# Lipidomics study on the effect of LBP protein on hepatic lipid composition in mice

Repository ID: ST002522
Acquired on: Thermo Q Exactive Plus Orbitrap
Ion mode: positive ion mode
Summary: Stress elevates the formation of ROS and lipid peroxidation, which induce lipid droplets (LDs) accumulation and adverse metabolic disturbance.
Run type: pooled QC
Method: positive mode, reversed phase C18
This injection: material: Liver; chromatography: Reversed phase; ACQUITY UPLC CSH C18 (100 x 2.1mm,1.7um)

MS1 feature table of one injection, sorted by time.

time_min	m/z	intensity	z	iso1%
3.08	678.4697	1.2e6	-	-
3.08	437.1926	1.0e6	1	31
3.10	508.3741	1.9e6	1	26
3.12	713.5106	2.4e6	1	35
3.12	735.5208	9.2e5	-	-
3.12	713.5849	8.4e5	-	-
3.14	732.5209	1.5e6	-	-
3.14	457.4719	1.5e6	1	29
3.16	356.3513	2.1e6	1	29
3.16	670.3086	9.5e5	1	28
3.21	416.3725	1.0e6	1	30
3.23	743.5597	9.0e6	1	47
3.23	759.5336	3.2e6	1	39
3.23	742.5635	2.1e6	-	-
3.23	735.5556	1.0e6	1	52
3.25	739.5261	2.0e6	1	46
3.25	765.5411	1.2e6	1	42
3.27	510.3909	1.2e7	1	30
3.27	532.3726	5.1e6	1	32
3.27	379.2808	2.3e6	1	22
3.27	441.2514	2.0e6	1	36
3.27	688.4536	8.9e5	1	35
3.30	504.3049	1.1e7	1	25
3.30	344.2608	8.3e6	1	21
3.30	454.2918	5.8e6	1	25
3.30	569.3419	2.2e6	1	26
3.30	576.3413	1.9e6	1	34
3.30	969.7290	1.3e6	1	55
3.30	947.6438	1.2e6	1	51
3.30	232.0609	1.1e6	-	-
3.30	476.2740	1.0e6	1	34
3.30	854.5520	9.9e5	-	-
3.30	520.2804	9.8e5	1	32
3.30	356.3147	9.6e5	1	27
3.30	846.5474	8.9e5	1	53
3.30	527.2947	8.8e5	-	-
3.30	536.4067	8.6e5	1	41
3.31	502.2912	2.0e6	1	27
3.31	370.2765	1.8e6	1	30
3.31	828.5376	1.1e6	1	48
